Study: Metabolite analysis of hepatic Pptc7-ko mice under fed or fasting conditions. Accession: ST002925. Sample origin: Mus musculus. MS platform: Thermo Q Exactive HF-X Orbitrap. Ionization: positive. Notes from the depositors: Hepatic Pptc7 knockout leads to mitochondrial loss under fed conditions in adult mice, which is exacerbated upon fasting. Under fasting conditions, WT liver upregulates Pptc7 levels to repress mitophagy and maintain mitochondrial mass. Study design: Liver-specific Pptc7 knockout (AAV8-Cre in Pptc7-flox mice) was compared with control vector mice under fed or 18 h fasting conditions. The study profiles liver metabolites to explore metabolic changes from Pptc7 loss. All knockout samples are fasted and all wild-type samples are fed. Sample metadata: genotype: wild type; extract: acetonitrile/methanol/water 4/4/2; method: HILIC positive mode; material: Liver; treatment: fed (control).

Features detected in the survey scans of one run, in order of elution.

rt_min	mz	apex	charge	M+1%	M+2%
7.74	111.0918	2.3e6	1	8	-
7.75	374.9944	6.0e5	-	-	-
7.75	452.3729	5.6e5	-	-	-
7.75	123.1169	4.4e5	-	-	-
7.76	448.3402	1.9e6	1	25	-
7.76	446.3249	9.6e5	1	31	-
7.76	292.9914	7.8e5	-	-	-
7.76	541.3475	7.2e5	1	27	-
7.76	478.2922	7.2e5	1	20	-
7.76	820.5990	6.4e5	1	48	-
7.76	145.0969	6.1e5	-	-	-
7.76	450.3572	5.8e5	-	-	-
7.76	87.0921	5.6e5	-	-	-
7.76	123.0917	3.2e5	-	-	-
7.77	473.2640	3.3e6	1	30	7
7.77	428.3745	3.0e6	1	30	-
7.77	252.0150	1.4e6	-	-	-
7.77	244.0924	1.4e6	1	9	-
7.77	247.1662	1.2e6	1	23	-
7.77	217.0056	1.0e6	-	-	-
7.77	266.0742	9.5e5	-	-	-
7.77	299.0085	8.5e5	-	-	-
7.77	323.0019	7.8e5	-	-	-
7.77	225.2070	6.3e5	-	-	-
7.77	318.2997	5.3e5	-	-	-
7.77	236.0376	5.0e5	-	-	-
7.77	253.2382	3.7e5	-	-	-
7.77	405.0049	3.1e5	-	-	-
7.78	112.0507	2.1e6	-	-	-
7.78	329.0189	7.6e5	-	-	-
7.78	206.1747	5.7e5	-	-	-
7.78	302.1453	5.2e5	-	-	-
7.79	412.3414	8.3e5	-	-	-
7.79	231.1699	6.2e5	-	-	-
7.79	414.3572	5.6e5	-	-	-
7.79	414.3211	4.4e5	-	-	-
7.79	244.2631	4.0e5	-	-	-
7.79	224.1250	3.9e5	-	-	-
7.80	166.0720	2.3e6	1	8	-
7.80	188.0539	1.6e6	-	-	-
7.80	723.5120	1.3e6	1	20	-
7.80	247.0161	1.0e6	-	-	-
7.80	708.5106	7.7e5	1	53	-
7.80	835.6642	6.4e5	1	52	20
7.80	599.5474	3.5e5	-	-	-
7.81	813.6828	3.5e6	1	47	24
7.81	74.0970	2.5e6	1	5	-
7.81	420.3083	9.8e5	1	37	-
7.81	680.4791	9.5e5	1	53	-
7.81	316.2477	8.2e5	1	19	-
7.81	811.6669	7.9e5	1	47	-
7.81	548.2740	6.8e5	1	31	-
7.81	384.3113	4.3e5	-	-	-
7.81	282.1365	4.2e5	-	-	-
7.81	502.2919	2.6e6	1	27	-
7.81	150.9766	2.1e6	-	-	-
7.81	124.0869	1.6e6	1	7	-
7.81	787.6662	1.2e6	1	62	-
7.81	785.6513	1.1e6	1	52	-
7.81	415.2104	7.4e5	1	30	-
7.81	524.2741	5.5e5	-	-	-
7.81	130.1590	5.2e5	-	-	-
7.81	84.0642	4.9e5	-	-	-
7.81	188.0914	4.5e5	-	-	-
7.81	339.1323	3.7e5	-	-	-
7.82	386.3257	1.6e6	1	27	-
7.82	248.2110	1.4e6	2	26	-
7.82	358.2945	8.5e5	-	-	-
7.82	168.1493	6.8e5	-	-	-
7.82	356.2786	6.2e5	-	-	-
7.82	552.4018	5.8e5	-	-	-
7.82	113.1075	5.2e5	-	-	-
7.83	590.3208	1.4e6	1	33	-
7.83	314.2319	7.9e5	1	22	-
7.83	136.0060	6.5e5	-	-	-
7.84	482.3236	2.6e6	1	25	-
7.84	504.3054	5.2e5	-	-	-
7.85	480.3079	2.0e6	1	27	-
7.85	394.2940	1.1e6	1	18	-
7.85	139.1228	1.0e6	-	-	-
7.85	495.4147	8.9e5	-	-	-
7.85	442.3518	6.7e5	-	-	-
7.85	570.3503	5.7e5	-	-	-
7.85	538.3857	4.9e5	-	-	-
7.85	168.0475	4.2e5	-	-	-
7.85	500.2750	4.0e5	-	-	-
7.85	104.0531	3.0e5	-	-	-
7.86	368.2789	3.9e6	1	24	-
7.86	566.3208	2.4e6	1	42	-
7.86	165.0554	2.3e6	-	-	-
7.86	174.1486	7.5e5	-	-	-
7.86	731.6048	6.6e5	1	45	-
7.86	199.1802	5.3e5	-	-	-
7.86	392.2770	4.2e5	-	-	-
7.86	460.2680	3.8e5	-	-	-
7.86	211.0121	3.4e5	-	-	-
7.86	560.2627	3.3e5	-	-	-
7.87	172.1693	1.8e6	1	9	-
7.87	478.2922	1.5e6	1	30	-
7.87	152.1067	3.3e5	-	-	-
7.88	214.0740	2.7e6	1	7	-
7.88	725.5556	2.0e6	1	40	10
7.88	476.2741	1.3e6	1	21	-
7.88	236.0559	7.5e5	-	-	-
7.88	701.5584	5.5e5	1	53	-
7.88	562.3264	5.5e5	-	-	-
7.88	797.5267	5.1e5	-	-	-
7.88	194.1649	4.0e5	-	-	-
7.89	689.5577	3.2e5	-	-	-
7.90	151.1228	3.1e5	-	-	-
7.91	510.3550	1.1e6	1	32	-
7.91	558.2947	6.7e5	1	30	-
7.91	452.2763	5.5e5	-	-	-
7.91	206.1207	4.6e5	-	-	-
7.91	146.1174	3.6e5	-	-	-
7.91	366.2621	3.5e5	-	-	-
7.91	218.9889	3.4e5	-	-	-
7.91	532.3366	3.2e5	-	-	-
7.92	534.2951	2.2e6	1	26	-
7.92	342.2633	2.0e6	1	19	-
7.92	203.0149	1.7e6	-	-	-
7.92	361.2732	1.1e6	1	31	-
7.92	594.3074	1.1e6	1	27	-
7.92	160.1330	9.8e5	-	-	-
7.92	120.9663	5.6e5	-	-	-
7.92	288.1598	4.4e5	-	-	-
7.92	200.0226	4.0e5	-	-	-
7.92	478.3297	4.0e5	-	-	-
7.92	624.3236	3.7e5	-	-	-
7.92	630.3353	3.4e5	-	-	-
7.92	621.3031	3.4e5	-	-	-
7.92	373.2733	3.2e5	-	-	-
7.92	285.0178	3.2e5	-	-	-
7.92	147.0221	3.1e5	-	-	-
7.92	540.3059	3.1e5	-	-	-
7.93	222.0046	3.8e6	1	8	-
7.93	494.3237	3.5e6	1	28	-
7.93	185.1646	2.9e6	1	11	-
7.93	481.3996	1.5e6	1	38	11
7.93	600.3249	1.4e6	1	23	-
7.93	516.3054	1.1e6	1	27	-
7.93	603.2977	8.4e5	-	-	-
7.93	194.1208	6.8e5	-	-	-
7.93	374.9944	4.8e5	-	-	-
7.93	241.0491	4.7e5	-	-	-
7.93	226.0927	4.0e5	-	-	-
7.93	578.3290	3.7e5	1	49	-
7.93	616.2899	3.5e5	-	-	-
7.93	459.2475	3.5e5	-	-	-
7.93	206.1518	3.5e5	-	-	-
7.93	580.3601	3.1e5	-	-	-
7.94	268.9980	3.6e6	1	7	-
7.94	262.9811	2.3e6	-	-	-
7.94	241.2033	2.1e6	2	25	-
7.94	180.9781	4.7e5	-	-	-
7.94	228.0215	3.9e5	-	-	-
7.95	590.3210	2.0e6	1	36	-
7.95	344.9840	1.2e6	-	-	-
7.95	202.9690	1.0e6	-	-	-
7.95	304.0075	8.7e5	-	-	-
7.95	284.9718	7.5e5	-	-	-
7.95	351.0009	5.9e5	-	-	-
7.95	150.2140	4.9e5	-	-	-
7.95	263.0310	4.9e5	-	-	-
7.95	281.9516	4.6e5	-	-	-
7.95	426.9869	3.5e5	-	-	-
7.95	149.9739	3.2e5	-	-	-
7.97	566.3210	2.6e6	1	35	-
7.97	247.0036	6.3e5	-	-	-
7.97	324.1107	4.2e5	-	-	-
7.98	72.0814	2.1e6	-	-	-
7.98	165.1054	1.5e6	-	-	-
7.98	151.0941	1.2e6	-	-	-
7.98	229.1908	9.3e5	1	16	-
7.98	328.2477	6.9e5	-	-	-
7.98	118.0863	5.9e5	-	-	-
7.98	482.3602	5.7e5	1	22	-
7.98	184.0555	4.2e5	-	-	-
7.98	151.0916	3.1e5	-	-	-
7.99	386.2895	1.3e6	1	28	-
7.99	99.0920	1.2e6	-	-	-
7.99	708.5106	1.0e6	1	52	-
7.99	460.2686	4.3e5	-	-	-
7.99	388.3052	4.1e5	-	-	-
7.99	173.1283	3.8e5	-	-	-
8.00	80.9484	1.9e6	-	-	-
8.00	121.9744	1.1e6	-	-	-
8.00	148.0789	1.1e6	1	11	-
8.00	398.3259	9.5e5	-	-	-
8.00	88.0874	9.4e5	-	-	-
8.00	82.9454	7.2e5	-	-	-
8.00	96.9221	6.1e5	-	-	-
8.00	263.1750	5.6e5	-	-	-
8.00	370.2946	5.1e5	1	23	-
8.00	326.2320	4.9e5	-	-	-
8.00	424.3414	4.4e5	-	-	-
8.00	216.9809	4.3e5	-	-	-
8.00	123.9715	3.6e5	-	-	-
8.00	233.1128	3.6e5	-	-	-
8.00	238.9866	3.2e5	-	-	-
